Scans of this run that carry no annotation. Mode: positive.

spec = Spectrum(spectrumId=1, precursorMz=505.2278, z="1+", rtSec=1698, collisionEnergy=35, ions=[(262.129,0.021),(279.101,1.000)])

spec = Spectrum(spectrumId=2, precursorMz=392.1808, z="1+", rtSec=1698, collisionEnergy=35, ions=[(119.970,0.068),(149.043,0.035),(165.980,0.580),(209.144,0.036),(227.133,1.000),(245.156,0.034),(346.227,0.023),(356.319,0.027),(374.308,0.028)])

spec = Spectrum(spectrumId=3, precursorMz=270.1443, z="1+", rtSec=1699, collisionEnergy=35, ions=[(109.916,0.047),(110.986,0.044),(128.102,0.031),(156.015,0.616),(157.060,0.659),(211.151,0.037),(224.258,0.134),(225.131,0.993),(253.101,1.000)])

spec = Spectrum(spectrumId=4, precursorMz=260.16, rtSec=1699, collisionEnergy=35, ions=[(242.165,1.000),(243.175,0.852)])

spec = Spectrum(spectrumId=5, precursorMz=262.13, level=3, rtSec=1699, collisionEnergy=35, ions=[(113.964,0.058),(120.989,0.124),(146.997,0.326),(216.024,0.074),(220.098,0.098),(234.104,1.000)])

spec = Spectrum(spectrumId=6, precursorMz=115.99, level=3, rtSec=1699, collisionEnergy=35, ions=[(69.959,1.000)])

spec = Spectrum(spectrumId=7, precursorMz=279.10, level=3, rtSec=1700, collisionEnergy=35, ions=[(115.927,0.408),(136.072,0.323),(146.967,0.036),(216.209,0.023),(234.005,0.045),(262.101,1.000),(262.744,0.048)])

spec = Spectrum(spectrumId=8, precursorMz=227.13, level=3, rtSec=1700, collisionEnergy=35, ions=[(84.061,0.029),(115.986,0.146),(181.170,0.182),(209.085,1.000)])

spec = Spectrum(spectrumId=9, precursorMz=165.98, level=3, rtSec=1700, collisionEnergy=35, ions=[(120.064,1.000)])

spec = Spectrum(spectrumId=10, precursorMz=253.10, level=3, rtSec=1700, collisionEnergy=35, ions=[(155.951,0.034),(225.127,1.000)])

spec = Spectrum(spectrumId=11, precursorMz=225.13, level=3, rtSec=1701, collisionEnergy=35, ions=[(93.938,0.022),(109.963,0.774),(111.015,1.000),(112.816,0.052),(208.123,0.084)])

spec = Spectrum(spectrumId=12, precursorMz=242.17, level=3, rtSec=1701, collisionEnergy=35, ions=[(82.971,0.124),(129.041,0.080),(196.081,1.000),(224.140,0.042)])

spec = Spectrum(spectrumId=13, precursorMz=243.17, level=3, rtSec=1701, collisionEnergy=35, ions=[(132.038,0.221),(197.102,1.000),(224.973,0.664)])

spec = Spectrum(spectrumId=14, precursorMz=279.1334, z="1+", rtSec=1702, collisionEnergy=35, ions=[(116.013,0.510),(135.996,0.254),(147.065,0.055),(234.125,0.036),(262.206,1.000)])

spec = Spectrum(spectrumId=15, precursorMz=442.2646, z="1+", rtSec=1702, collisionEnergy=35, ions=[(213.205,0.059),(230.104,1.000)])

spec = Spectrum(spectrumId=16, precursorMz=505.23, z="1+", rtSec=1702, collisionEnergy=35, ions=[(262.165,0.026),(279.230,1.000),(302.187,0.028),(495.787,0.034)])

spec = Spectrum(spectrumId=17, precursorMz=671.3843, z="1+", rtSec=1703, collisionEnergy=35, ions=[(199.767,0.065),(244.212,0.198),(255.275,0.208),(272.155,0.469),(281.041,0.095),(299.707,0.286),(355.267,0.420),(410.434,0.136),(414.370,0.092),(428.257,1.000),(525.016,0.072),(555.652,0.146),(574.522,0.256),(609.708,0.129),(636.529,0.158),(653.215,0.121),(654.591,0.396),(655.288,0.072)])

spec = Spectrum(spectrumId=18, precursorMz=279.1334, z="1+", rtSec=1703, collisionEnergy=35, ions=[(115.895,0.452),(117.063,0.218),(135.989,0.161),(137.041,0.111),(147.052,0.068),(148.000,0.031),(234.142,0.047),(235.100,0.041),(262.105,0.652),(263.063,1.000)])

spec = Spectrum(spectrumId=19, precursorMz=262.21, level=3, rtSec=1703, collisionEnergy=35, ions=[(113.923,0.096),(120.973,0.152),(146.921,0.412),(216.171,0.056),(220.227,0.070),(234.146,1.000)])

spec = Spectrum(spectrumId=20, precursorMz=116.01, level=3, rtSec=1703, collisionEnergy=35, ions=[(69.847,1.000)])

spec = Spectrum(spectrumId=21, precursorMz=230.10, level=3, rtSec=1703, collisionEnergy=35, ions=[(69.968,0.039),(133.016,0.165),(194.699,0.023),(212.250,0.148),(213.183,1.000)])

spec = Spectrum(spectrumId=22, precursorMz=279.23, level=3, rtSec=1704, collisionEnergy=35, ions=[(115.984,0.232),(136.076,0.207),(147.022,0.072),(262.039,1.000)])

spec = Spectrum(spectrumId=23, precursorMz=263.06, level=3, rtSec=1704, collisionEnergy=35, ions=[(114.067,0.140),(120.990,0.062),(122.038,0.264),(142.788,0.072),(147.143,0.045),(148.059,0.366),(217.005,0.096),(221.170,0.173),(234.447,0.447),(235.104,1.000),(242.311,0.023),(245.035,0.023)])

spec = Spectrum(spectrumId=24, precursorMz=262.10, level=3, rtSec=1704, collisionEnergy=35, ions=[(108.043,0.113),(113.974,0.136),(121.162,0.142),(146.939,0.265),(198.119,0.041),(216.208,1.000),(234.055,0.962),(235.201,0.059),(244.199,0.193)])

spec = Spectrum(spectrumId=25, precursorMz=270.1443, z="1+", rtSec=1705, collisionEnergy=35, ions=[(110.000,0.068),(156.050,1.000),(224.121,0.773),(252.117,0.850)])

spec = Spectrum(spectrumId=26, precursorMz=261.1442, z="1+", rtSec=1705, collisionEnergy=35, ions=[(129.104,0.148),(147.015,0.035),(243.092,1.000),(244.169,0.032)])

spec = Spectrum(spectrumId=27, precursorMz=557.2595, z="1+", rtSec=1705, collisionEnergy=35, ions=[(279.236,1.000),(426.278,0.024),(496.043,0.086)])

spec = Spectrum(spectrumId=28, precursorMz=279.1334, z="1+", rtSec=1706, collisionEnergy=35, ions=[(116.019,0.425),(117.009,0.229),(136.070,0.215),(137.005,0.213),(146.874,0.024),(148.032,0.049),(205.958,0.031),(234.120,0.031),(234.900,0.026),(252.181,0.053),(262.138,0.243),(263.176,1.000)])

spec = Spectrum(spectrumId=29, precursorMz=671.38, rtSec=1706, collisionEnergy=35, ions=[(226.186,0.073),(244.226,0.211),(255.082,0.247),(269.960,0.057),(272.281,0.336),(282.853,0.045),(300.039,0.460),(337.181,0.052),(354.426,0.375),(355.261,0.523),(383.242,0.043),(393.320,0.068),(411.360,0.491),(428.407,1.000),(433.382,0.085),(440.166,0.211),(485.437,0.043),(654.446,0.197)])

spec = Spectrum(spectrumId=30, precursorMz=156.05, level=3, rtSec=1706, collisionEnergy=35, ions=[(94.884,0.042),(109.996,1.000)])

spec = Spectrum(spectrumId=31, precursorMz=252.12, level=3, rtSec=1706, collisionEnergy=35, ions=[(166.053,0.029),(224.152,1.000)])

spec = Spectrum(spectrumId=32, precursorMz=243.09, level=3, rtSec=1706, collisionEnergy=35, ions=[(129.054,0.251),(131.979,0.075),(197.015,1.000),(225.064,0.704)])

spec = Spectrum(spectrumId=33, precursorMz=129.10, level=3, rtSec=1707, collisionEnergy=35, ions=[(84.007,1.000),(101.177,0.040),(110.968,0.076)])

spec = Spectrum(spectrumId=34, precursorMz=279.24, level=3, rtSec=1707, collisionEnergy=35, ions=[(115.971,0.235),(136.049,0.280),(174.946,0.023),(220.128,0.079),(262.155,1.000)])

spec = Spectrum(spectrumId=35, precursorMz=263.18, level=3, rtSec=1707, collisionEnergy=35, ions=[(113.902,0.097),(114.881,0.034),(120.895,0.043),(122.054,0.042),(146.890,0.080),(147.993,0.230),(217.031,0.029),(233.917,0.058),(235.093,1.000)])

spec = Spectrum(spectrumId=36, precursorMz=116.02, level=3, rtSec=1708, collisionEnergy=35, ions=[(67.415,0.026),(69.967,1.000)])

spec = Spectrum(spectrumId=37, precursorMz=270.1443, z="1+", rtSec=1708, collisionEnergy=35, ions=[(109.926,0.094),(156.026,1.000),(224.040,0.747),(252.035,0.741)])

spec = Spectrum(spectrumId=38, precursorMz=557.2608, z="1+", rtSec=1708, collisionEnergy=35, ions=[(262.180,0.061),(279.188,1.000),(412.270,0.029),(539.380,0.028)])

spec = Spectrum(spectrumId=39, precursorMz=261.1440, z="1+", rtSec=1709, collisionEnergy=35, ions=[(128.986,0.200),(147.129,0.057),(243.070,1.000),(244.185,0.045)])

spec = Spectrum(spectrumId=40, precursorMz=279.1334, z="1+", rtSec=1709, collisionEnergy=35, ions=[(115.983,0.281),(116.941,0.164),(135.983,0.159),(136.999,0.155),(146.969,0.020),(235.090,0.023),(262.128,0.191),(263.146,1.000)])

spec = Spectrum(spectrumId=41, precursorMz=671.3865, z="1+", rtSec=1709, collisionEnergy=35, ions=[(208.193,0.179),(244.222,0.158),(255.121,0.215),(272.162,0.422),(282.241,0.084),(300.241,0.228),(317.162,0.054),(337.270,0.035),(355.404,0.539),(372.372,0.768),(410.166,0.074),(411.143,0.480),(428.299,1.000),(450.469,0.169),(525.386,0.058),(635.652,0.071),(654.744,0.582),(659.143,0.433)])

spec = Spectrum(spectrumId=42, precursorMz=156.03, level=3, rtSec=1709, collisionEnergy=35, ions=[(94.949,0.046),(109.917,1.000)])

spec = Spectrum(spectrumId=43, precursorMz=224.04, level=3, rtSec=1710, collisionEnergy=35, ions=[(82.898,0.032),(109.906,1.000),(207.257,0.034)])

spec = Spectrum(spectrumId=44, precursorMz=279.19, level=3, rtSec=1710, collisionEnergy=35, ions=[(114.076,0.030),(116.081,0.704),(118.972,0.047),(136.095,0.400),(146.852,0.092),(220.417,0.027),(233.221,0.062),(234.010,0.025),(244.141,0.032),(262.218,1.000)])

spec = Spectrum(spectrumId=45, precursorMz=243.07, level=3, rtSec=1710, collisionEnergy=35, ions=[(129.008,0.379),(132.012,0.149),(197.155,1.000),(225.070,0.601)])

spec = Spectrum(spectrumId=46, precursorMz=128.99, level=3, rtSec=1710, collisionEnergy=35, ions=[(84.001,1.000),(100.890,0.207),(111.109,0.079)])

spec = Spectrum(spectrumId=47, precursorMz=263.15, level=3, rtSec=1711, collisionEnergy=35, ions=[(113.870,0.086),(114.852,0.044),(121.041,0.040),(122.005,0.076),(142.772,0.022),(147.014,0.217),(147.941,0.328),(216.305,0.029),(220.172,0.021),(221.035,0.021),(234.310,0.097),(235.133,1.000)])

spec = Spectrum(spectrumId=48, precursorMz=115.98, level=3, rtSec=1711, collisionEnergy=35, ions=[(69.980,1.000)])

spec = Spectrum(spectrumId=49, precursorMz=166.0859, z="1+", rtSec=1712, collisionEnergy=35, ions=[(119.981,1.000),(148.947,0.093)])

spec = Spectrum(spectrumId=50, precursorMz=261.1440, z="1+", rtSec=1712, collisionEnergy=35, ions=[(128.992,0.218),(130.003,0.020),(147.038,0.060),(243.087,1.000),(244.211,0.037)])

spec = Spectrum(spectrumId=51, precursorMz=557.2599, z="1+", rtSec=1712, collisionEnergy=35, ions=[(279.105,1.000),(442.276,0.045),(521.200,0.073),(539.456,0.029)])

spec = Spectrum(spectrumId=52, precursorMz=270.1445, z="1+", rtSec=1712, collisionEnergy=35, ions=[(108.934,0.028),(110.003,0.092),(156.060,1.000),(224.170,0.745),(252.135,0.792)])

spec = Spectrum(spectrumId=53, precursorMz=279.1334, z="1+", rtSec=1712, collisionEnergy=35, ions=[(115.888,0.057),(118.053,0.041),(135.961,0.603),(164.991,0.037),(182.007,1.000),(235.095,0.292),(236.108,0.023),(263.068,0.213),(264.131,0.628),(272.191,0.025)])

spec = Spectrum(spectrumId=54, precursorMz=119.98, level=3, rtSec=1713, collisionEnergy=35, ions=[(93.015,1.000),(102.897,0.771)])

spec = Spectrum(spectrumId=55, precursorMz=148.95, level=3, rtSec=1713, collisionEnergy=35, ions=[(131.080,1.000)])

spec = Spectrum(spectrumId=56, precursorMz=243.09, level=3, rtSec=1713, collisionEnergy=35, ions=[(129.070,0.391),(132.073,0.092),(197.079,1.000),(225.037,0.631)])

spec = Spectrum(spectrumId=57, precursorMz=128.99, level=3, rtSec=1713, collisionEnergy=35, ions=[(83.953,1.000),(100.999,0.076),(111.080,0.031)])

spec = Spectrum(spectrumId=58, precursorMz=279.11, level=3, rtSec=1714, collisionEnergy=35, ions=[(116.055,1.000),(146.793,0.164),(262.232,0.584)])

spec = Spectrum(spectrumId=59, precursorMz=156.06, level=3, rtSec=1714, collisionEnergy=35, ions=[(109.972,1.000)])

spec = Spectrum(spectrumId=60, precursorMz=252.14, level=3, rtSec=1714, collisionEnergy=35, ions=[(165.908,0.029),(224.192,1.000)])

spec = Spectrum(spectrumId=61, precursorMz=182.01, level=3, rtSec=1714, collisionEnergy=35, ions=[(135.932,0.165),(164.926,1.000)])

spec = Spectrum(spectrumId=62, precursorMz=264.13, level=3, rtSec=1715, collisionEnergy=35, ions=[(143.723,0.070),(146.885,0.066),(218.331,0.138),(222.339,0.070),(236.076,1.000),(246.272,0.065)])

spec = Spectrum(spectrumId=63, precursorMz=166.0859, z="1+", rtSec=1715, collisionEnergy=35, ions=[(119.952,1.000),(148.963,0.084)])

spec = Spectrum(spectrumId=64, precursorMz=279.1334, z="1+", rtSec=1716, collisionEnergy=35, ions=[(136.041,0.604),(137.018,0.023),(164.817,0.030),(182.102,1.000),(235.087,0.310),(236.093,0.053),(263.175,0.226),(264.180,0.431),(272.164,0.053)])

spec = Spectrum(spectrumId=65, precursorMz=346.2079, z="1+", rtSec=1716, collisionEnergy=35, ions=[(187.128,0.033),(211.989,0.056),(229.095,0.175),(247.240,1.000),(257.246,0.044),(286.297,0.039),(328.264,0.027),(329.230,0.021)])

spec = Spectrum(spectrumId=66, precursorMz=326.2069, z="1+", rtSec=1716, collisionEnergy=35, ions=[(183.148,0.128),(210.981,1.000),(213.135,0.340)])

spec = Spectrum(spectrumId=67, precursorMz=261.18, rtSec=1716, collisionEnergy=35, ions=[(128.993,0.302),(147.057,0.085),(243.124,1.000),(244.188,0.042)])

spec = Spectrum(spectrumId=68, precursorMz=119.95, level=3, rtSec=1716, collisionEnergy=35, ions=[(91.205,0.122),(92.932,1.000),(103.047,0.298)])

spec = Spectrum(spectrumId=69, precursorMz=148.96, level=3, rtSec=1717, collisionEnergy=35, ions=[(82.856,0.036),(130.985,1.000)])

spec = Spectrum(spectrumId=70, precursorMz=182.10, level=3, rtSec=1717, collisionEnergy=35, ions=[(136.052,0.154),(165.009,1.000)])

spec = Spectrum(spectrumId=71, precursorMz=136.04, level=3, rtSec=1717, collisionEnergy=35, ions=[(119.041,1.000)])

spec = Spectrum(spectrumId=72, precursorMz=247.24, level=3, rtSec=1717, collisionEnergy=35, ions=[(112.141,0.045),(112.880,0.094),(114.021,0.268),(114.977,0.170),(116.008,0.031),(157.084,0.047),(157.956,0.083),(169.136,0.077),(175.137,0.877),(184.039,0.029),(185.070,0.022),(187.099,1.000),(188.045,0.388),(205.060,0.080),(212.018,0.229),(213.123,0.322),(229.045,0.713),(230.086,0.163)])

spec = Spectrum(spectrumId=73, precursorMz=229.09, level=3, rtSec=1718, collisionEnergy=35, ions=[(115.183,0.044),(166.616,0.050),(169.037,0.079),(187.001,1.000),(201.089,0.112),(211.213,0.059),(212.080,0.023)])

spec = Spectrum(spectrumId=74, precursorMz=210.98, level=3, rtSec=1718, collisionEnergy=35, ions=[(69.639,0.049),(125.449,0.045),(126.158,0.057),(143.008,0.048),(154.392,0.039),(167.113,0.021),(183.117,1.000)])

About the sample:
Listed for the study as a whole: food metagenome, blank sample
Mass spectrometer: LTQ-FT (Thermo Fisher Scientific)
Run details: food: Cheese (Parmesan); organism: food metagenome
Study: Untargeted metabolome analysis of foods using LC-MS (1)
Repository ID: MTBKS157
